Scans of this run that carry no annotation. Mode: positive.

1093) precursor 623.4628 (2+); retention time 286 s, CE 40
91.0547 55
93.0703 21
95.0860 52
102.0914 78
105.0697 22
119.0858 18
121.1010 14
123.1167 100
123.1249 15
131.0849 26
140.1433 37
143.0856 17
145.0493 61
202.1074 84
283.2624 62
284.1854 15
285.1837 15
312.7143 24
340.3210 78
495.3419 36
824.5317 18
1027.9060 14

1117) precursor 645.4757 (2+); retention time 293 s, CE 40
95.0859 4
96.5889 1
102.0916 69
123.1169 14
128.1066 4
145.0493 5
166.1587 2
202.1070 11
283.2621 18
284.1850 6
284.2671 2
285.1805 4
340.3202 23
341.3239 3
375.7663 2
485.2830 2
645.4756 100
868.5493 4
1106.7820 5
1107.7716 2

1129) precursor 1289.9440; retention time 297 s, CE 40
95.0864 1
99.0445 2
102.0917 38
123.1168 6
128.1072 3
145.0493 4
166.1596 1
202.1072 7
283.2623 13
324.2184 2
340.3201 14
385.2717 2
467.3502 2
623.5031 1
668.4479 1
705.5817 1
750.5307 2
868.5521 1
906.6742 2
988.7529 1
1033.7069 1
1289.9423 100

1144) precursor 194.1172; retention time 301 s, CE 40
58.0659 20
77.9639 3
107.0491 11
135.0439 87
148.1119 7
149.0592 3
152.0702 3
176.1064 4
182.0861 3
187.0059 3
194.1171 100

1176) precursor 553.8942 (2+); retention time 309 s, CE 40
81.0705 20
84.0813 22
95.0853 3
96.5883 6
99.0445 7
101.0237 5
101.5695 3
102.0918 30
123.1168 21
145.0492 38
197.7398 3
202.1069 62
282.1214 3
283.2624 25
284.1852 5
340.3202 32
341.3245 4
553.8934 100
644.5338 3
685.3881 8
712.9044 3
823.6003 12

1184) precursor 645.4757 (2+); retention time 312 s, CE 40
95.0859 3
102.0917 23
110.0962 2
123.1168 13
126.0555 2
128.1069 3
145.0492 8
166.1586 3
184.1691 9
202.1067 16
227.1393 3
283.2623 19
284.1855 5
285.1807 6
340.3200 24
385.2709 2
494.8849 6
495.3814 2
595.4285 3
645.4753 100
868.5395 5
1106.7717 2

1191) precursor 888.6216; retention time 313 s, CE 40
71.0736 3
86.0969 32
98.9845 4
104.1073 3
124.9998 22
184.0730 100
830.5640 11

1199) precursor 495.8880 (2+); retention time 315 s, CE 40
71.0861 4
79.0549 3
81.0705 28
84.0813 25
89.0603 3
95.0858 5
99.0444 3
102.0917 33
123.1168 29
128.1067 4
140.1432 15
145.0492 13
202.1070 26
283.1735 4
311.2937 25
341.2426 3
353.7556 3
368.3515 28
424.2256 3
495.8882 100
541.3477 11
851.6207 3

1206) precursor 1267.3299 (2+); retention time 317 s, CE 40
184.0727 6
190.6155 2
217.6952 3
305.8535 2
619.9078 2
669.4839 30
670.4911 10
729.5752 3
745.3477 2
793.4727 39
793.6166 2
794.4732 11
852.5443 100
853.5478 37
854.5601 3
944.0855 3
944.5779 4
1267.3485 12
1438.1074 3
1606.0754 3
1682.1198 15
1683.1089 13

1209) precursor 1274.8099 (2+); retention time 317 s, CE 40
184.0729 38
198.0889 5
364.9837 3
502.3270 17
503.3320 6
550.3275 27
551.3316 13
647.5002 4
830.5653 5
831.5664 4
859.5237 3
951.0549 7
1110.1797 4
1110.6921 4
1134.1873 8
1134.6855 11
1135.1853 3
1167.7249 3
1274.8088 100
1997.2802 3
1998.2913 7
1999.2682 8

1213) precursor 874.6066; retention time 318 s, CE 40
86.0968 34
97.0230 5
124.9995 22
168.8731 5
184.0729 100
278.1794 5
571.3658 6
830.5573 7

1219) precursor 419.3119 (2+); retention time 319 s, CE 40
62.0607 7
71.0860 13
81.0704 34
84.0813 27
95.0857 10
99.0442 22
102.0916 39
115.0392 14
123.1168 38
145.0491 8
149.0231 11
159.0648 21
202.1077 15
216.1227 41
283.2622 45
284.2665 6
291.1929 5
312.2518 42
340.3201 33
416.2260 7
419.3121 100
540.4234 11

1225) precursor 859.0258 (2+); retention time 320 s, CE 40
124.9997 29
155.9617 4
163.0152 22
181.0261 3
184.0729 50
185.0763 7
210.7138 4
251.6447 4
265.8419 4
491.2533 4
502.3276 50
503.3302 9
521.2294 7
550.3281 100
551.3325 13
647.5041 17
648.5131 7
884.7974 5
887.4812 18
1167.7173 17
1168.7186 7
1215.7360 10

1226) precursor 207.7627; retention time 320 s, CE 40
106.9100 55
109.9711 48
111.1397 49
149.0594 100

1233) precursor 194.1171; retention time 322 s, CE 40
52.0499 4
58.0660 26
59.0738 4
107.0494 12
135.0438 86
148.1116 7
176.1059 5
194.1172 100

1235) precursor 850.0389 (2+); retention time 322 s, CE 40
124.9993 34
129.6217 8
163.0146 22
184.0732 100
198.9677 12
319.1951 12
367.1948 19
502.3301 49
503.3340 13
550.3287 52
551.3327 14
621.4894 27
647.5064 10
685.4263 11
709.4272 25
709.9289 26
850.0427 59
992.4954 14
1148.7661 13
1149.7566 10
1196.7537 11
1197.7606 19

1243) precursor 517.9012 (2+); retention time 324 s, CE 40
73.9382 2
81.0705 22
84.0812 22
88.1125 4
102.0916 100
102.1280 2
123.1167 21
128.1069 6
145.0494 11
188.2372 2
202.1066 16
208.3765 3
284.1842 3
311.2939 21
312.2973 3
368.3519 21
369.3560 6
517.9006 67
585.3748 8
758.9887 2
851.6276 7

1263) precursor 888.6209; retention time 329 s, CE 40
71.0737 3
86.0969 28
98.9844 4
124.9998 18
184.0730 100
830.5666 12

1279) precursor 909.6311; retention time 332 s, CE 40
86.0968 3
88.1125 100
184.0731 5
623.4996 3

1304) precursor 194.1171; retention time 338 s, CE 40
58.0659 19
107.0493 16
135.0439 90
148.1115 3
149.0592 3
176.1064 3
194.1171 100

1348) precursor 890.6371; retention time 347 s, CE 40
71.0736 4
86.0969 30
98.9847 4
102.1280 4
104.1069 3
124.9998 21
184.0730 100
185.0769 2
832.5843 14

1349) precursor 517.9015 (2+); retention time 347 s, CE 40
81.0704 31
84.0813 41
85.0653 5
88.1125 9
95.0861 7
102.0916 41
102.1280 6
123.1167 30
128.1068 5
145.0492 16
184.1693 12
186.1739 5
202.1073 21
227.1387 7
284.1849 9
285.1801 7
311.2932 37
368.3506 39
467.8552 11
517.9014 100
585.3741 8
881.9771 4

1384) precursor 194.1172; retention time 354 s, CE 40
58.0659 21
107.0491 13
133.0639 4
135.0439 90
148.1121 6
149.0599 3
152.0706 7
152.1074 3
176.1068 7
194.1171 100

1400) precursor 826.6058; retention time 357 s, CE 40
60.0816 5
71.0736 4
86.0970 30
93.0887 2
98.9846 3
124.9999 20
184.0730 100
242.9775 3
264.7123 3
649.7173 3
692.1877 3

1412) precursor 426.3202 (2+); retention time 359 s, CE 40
67.0548 6
70.0134 4
79.0546 4
81.0704 25
84.0813 16
88.1127 6
95.0858 8
99.0444 7
102.0916 23
123.1167 22
140.1434 10
145.0493 19
184.4539 4
202.1075 33
295.3689 5
309.5122 4
311.2927 31
326.2681 100
326.7686 27
368.3524 17
426.3203 14
511.0967 5

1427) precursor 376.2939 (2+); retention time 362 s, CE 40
57.0705 4
58.0659 10
60.0815 10
67.0548 8
73.0290 44
81.0704 41
84.0813 17
85.1015 4
88.1125 7
95.0857 6
102.0917 25
102.1276 4
119.0856 4
123.1168 44
130.0861 96
283.2620 39
284.2662 4
330.1895 7
340.3193 34
376.2943 100
540.4199 18
677.8717 4

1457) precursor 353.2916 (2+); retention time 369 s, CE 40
57.0708 5
58.0658 11
62.0609 4
69.0706 6
81.0704 12
84.0813 17
95.0859 7
102.0918 20
109.1015 4
123.1169 13
140.1433 11
145.0493 15
184.1332 4
202.1070 41
240.0536 4
250.3869 4
283.2623 37
312.2523 100
312.7537 19
340.3183 7
382.1146 4
493.1454 4

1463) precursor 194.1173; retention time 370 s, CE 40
58.0659 24
95.1015 2
107.0490 14
129.9179 3
133.0640 4
134.0965 3
135.0438 87
142.8282 3
148.1121 5
149.0586 4
152.0706 4
165.9141 3
176.1070 3
194.1170 100

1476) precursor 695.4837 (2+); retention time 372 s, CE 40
99.0445 6
101.0238 5
102.0916 22
123.1168 12
128.1071 3
145.0493 29
202.1067 50
228.1236 3
283.2619 15
284.1856 3
340.3199 21
341.3250 2
349.4808 2
453.8374 3
505.0726 2
595.4301 2
695.4835 100
755.1754 2
928.8808 2
968.5698 4
1106.7670 7
1360.8712 2

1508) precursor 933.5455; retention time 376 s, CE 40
86.0970 60
132.0681 16
184.0732 88
192.0757 20
261.1335 22
283.0169 100
638.3080 25
673.5137 53

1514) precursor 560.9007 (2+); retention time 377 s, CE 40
79.0547 4
81.0705 23
84.0813 32
95.0858 5
96.5803 4
99.0443 14
102.0917 34
115.0389 8
123.1168 27
145.0495 8
159.0648 15
202.1066 18
216.1229 31
283.2619 30
284.1864 5
285.1811 4
340.3200 35
453.8414 13
454.3450 4
560.9012 100
699.4039 8
823.6014 7

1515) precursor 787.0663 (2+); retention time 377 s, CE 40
123.1168 11
124.9990 5
128.1062 3
145.0491 11
166.1581 3
184.0729 23
184.1693 10
185.0765 2
202.1071 22
227.1385 2
283.2625 19
284.1851 4
285.1796 6
324.2163 3
340.3197 21
341.3228 3
367.2573 2
422.3953 2
636.4738 4
787.0619 100
1151.7065 2
1389.9548 2

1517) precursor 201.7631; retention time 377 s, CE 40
61.8334 85
74.7304 88
105.4731 95
121.2604 100
128.1430 98

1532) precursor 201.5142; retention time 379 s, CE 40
70.4105 84
73.4408 100
89.1658 73
89.3382 92
90.5593 81
111.5587 85
165.7516 82
191.1856 94

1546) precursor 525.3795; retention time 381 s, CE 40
81.0704 100
84.0812 100
102.0915 55
114.0400 26
123.1168 53
126.8646 27
145.0492 66
202.1072 98
313.7227 33
334.7287 38
340.3195 45
449.2626 28
486.3847 32
525.3807 49

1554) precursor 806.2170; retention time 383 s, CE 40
60.0816 5
71.0736 3
86.0969 24
98.9846 3
124.9997 16
184.0729 100

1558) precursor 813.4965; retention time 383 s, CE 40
65.9821 23
86.0968 36
184.0731 100
186.0775 33
272.1308 27
292.1034 28
507.7617 25
723.6306 34

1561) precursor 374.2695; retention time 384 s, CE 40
58.0659 98
81.0706 88
102.0910 47
105.0703 53
123.1170 65
133.0652 100
167.0914 49
202.1076 74
283.2626 53
302.8961 54
306.2935 49
308.9809 45
353.8785 50

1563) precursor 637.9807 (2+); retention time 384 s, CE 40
95.0859 6
99.0444 4
102.0916 24
123.1167 25
140.1431 20
145.0494 22
202.1071 43
258.1705 5
284.1870 4
311.2928 27
312.7153 7
341.2443 7
368.3521 26
369.3566 5
394.3685 4
495.3451 9
495.8459 12
637.9800 100
824.5197 7
851.6276 5
1112.2305 3
1132.7109 4

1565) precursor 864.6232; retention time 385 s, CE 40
60.0816 5
71.0736 5
86.0970 31
98.9842 3
124.9998 21
184.0730 100
806.5684 13

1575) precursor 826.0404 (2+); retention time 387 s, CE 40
124.9993 50
163.0150 27
180.9564 18
184.0728 100
198.9664 28
258.6968 13
367.1942 49
478.3267 80
479.3330 22
550.3269 63
551.3353 16
623.5069 14
697.4231 38
697.9205 27
758.8710 15
826.0435 61
844.5212 22
1100.7451 33
1101.7477 17
1172.7554 36
1173.7567 19
1268.2998 18

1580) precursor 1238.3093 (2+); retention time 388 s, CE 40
184.0730 37
198.0882 4
323.9200 3
478.3290 18
479.3315 3
550.3283 30
551.3301 5
623.5018 4
806.5668 5
835.5217 3
926.5480 3
1046.5533 3
1074.1871 3
1109.6892 4
1110.1873 9
1119.7084 3
1120.7260 3
1192.7506 3
1238.3064 100
1925.2584 6
1926.2567 7
1998.2662 3

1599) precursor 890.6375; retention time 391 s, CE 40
71.0737 6
86.0969 32
98.9845 4
104.1075 3
124.9997 21
184.0730 100
832.5800 11

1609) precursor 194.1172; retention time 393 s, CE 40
58.0659 21
69.0463 4
107.0492 16
135.0438 87
148.1119 8
149.0595 5
194.1171 100

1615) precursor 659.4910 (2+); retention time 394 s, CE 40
95.0857 3
99.0446 2
102.0917 69
103.0950 2
123.1169 15
128.1070 5
145.0494 8
166.1589 2
202.1069 16
284.1853 4
285.1813 2
302.1972 1
311.2936 19
312.2975 2
324.2178 2
368.3513 27
369.3549 3
508.8956 2
659.4913 100
868.5500 5
1134.8086 6
1135.8173 2

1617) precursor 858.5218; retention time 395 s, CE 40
60.0816 4
67.0550 2
71.0737 5
81.0705 4
86.0969 28
91.0548 5
93.0705 2
95.0861 3
98.9846 3
105.0703 2
110.0212 3
120.9662 18
124.9999 19
184.0730 100
207.9977 56
651.5343 8
673.5163 16
771.4927 4
858.5144 3

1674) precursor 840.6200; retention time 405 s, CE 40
60.0815 5
71.0737 4
86.0969 30
98.9843 3
124.9997 18
184.0730 100
651.5327 3
655.5472 2
782.5654 10

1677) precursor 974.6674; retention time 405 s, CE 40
88.1125 100
627.5358 4

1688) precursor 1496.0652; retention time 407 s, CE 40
124.9998 22
184.0730 100
732.5533 42

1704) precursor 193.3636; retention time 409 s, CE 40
59.5116 76
89.3280 86
136.9142 100

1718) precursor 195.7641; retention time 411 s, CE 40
69.9593 100
90.9252 62
103.0316 66
125.0516 64

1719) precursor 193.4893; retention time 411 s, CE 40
119.0857 100
121.9664 91
124.9486 73
127.0722 80
135.0445 88

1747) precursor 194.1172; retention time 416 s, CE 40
58.0659 27
84.0448 5
107.0494 16
135.0439 84
148.1126 4
149.0596 6
152.0708 6
194.1171 100

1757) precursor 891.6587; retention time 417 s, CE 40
67.0549 4
69.0703 2
79.0551 2
81.0704 3
91.0545 4
93.0703 3
102.1280 100
119.0855 2
184.0729 6
649.5178 47

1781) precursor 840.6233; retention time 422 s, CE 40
59.0676 2
60.0815 5
71.0738 4
86.0969 27
98.9848 3
104.1071 3
108.9433 2
124.9998 16
130.9325 2
165.8147 2
184.0729 100
193.8717 2
197.1651 3
285.9202 2
309.3307 3
314.1441 3
517.4288 3
536.1489 3
655.5462 5
664.0835 3
782.5676 9
833.0861 3

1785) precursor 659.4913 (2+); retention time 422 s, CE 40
95.0864 4
102.0916 19
110.0966 2
123.1169 15
128.1069 3
145.0493 11
166.1590 2
184.1690 11
202.1070 17
227.1372 3
284.1854 5
285.1815 7
311.2931 24
314.2777 3
324.2172 3
368.3508 25
369.3566 2
508.8954 6
609.4492 4
624.5056 3
659.4912 100
868.5408 7

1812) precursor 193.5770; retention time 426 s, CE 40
58.0661 46
88.8719 22
131.0034 18
135.0438 100

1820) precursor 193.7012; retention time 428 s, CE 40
51.0091 11
58.0659 29
67.0147 11
91.9176 11
92.0841 11
98.9846 13
107.0493 18
135.0439 100

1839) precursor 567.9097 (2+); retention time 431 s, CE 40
81.0703 39
84.0811 29
95.0862 9
99.0442 11
102.0915 48
116.1031 8
123.1169 30
130.9197 8
145.0495 26
163.0267 9
202.1070 68
311.2937 40
368.3516 33
443.6783 9
444.0005 9
467.8552 53
468.3604 13
567.9081 100
1101.2107 11

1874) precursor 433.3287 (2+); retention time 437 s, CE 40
68.3332 10
71.0864 23
81.0703 28
84.0813 22
85.1019 15
96.8005 11
102.0916 38
122.9069 13
123.1169 31
145.0500 24
154.3146 12
168.5662 12
202.1083 23
307.2632 12
311.2938 35
312.3043 11
326.2675 100
326.7721 17
368.3524 24
380.4091 13
433.3287 47
547.0262 13

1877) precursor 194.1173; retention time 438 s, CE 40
58.0660 26
107.0493 16
134.0792 4
134.1056 5
135.0440 85
136.0769 4
148.1116 6
152.0707 6
155.0212 5
176.1062 5
194.1172 100

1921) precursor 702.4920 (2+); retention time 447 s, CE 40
99.0444 7
102.0916 24
115.0393 6
123.1168 19
145.0494 7
159.0651 10
166.1589 3
202.1066 17
216.1225 20
283.2628 20
284.1847 7
285.1797 6
298.2008 3
340.3200 22
391.7422 4
453.8416 4
595.4315 5
595.9336 4
623.5016 3
702.4915 100
982.5778 4
1106.7714 6

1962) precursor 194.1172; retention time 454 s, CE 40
58.0659 24
107.0496 16
109.0677 3
134.0962 3
135.0438 83
143.8202 3
148.1118 6
152.0700 3
194.1172 100

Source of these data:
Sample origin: Mus musculus
Acquired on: Thermo Q Exactive Plus Orbitrap
Treatment: transverse aortic constriction
Time: 3 days post-surgery
Material: heart
Method: positive ion mode, reversed phase C18
Genotype: Fgf21 floxed control (wild type)
This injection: sample source: Heart
Title: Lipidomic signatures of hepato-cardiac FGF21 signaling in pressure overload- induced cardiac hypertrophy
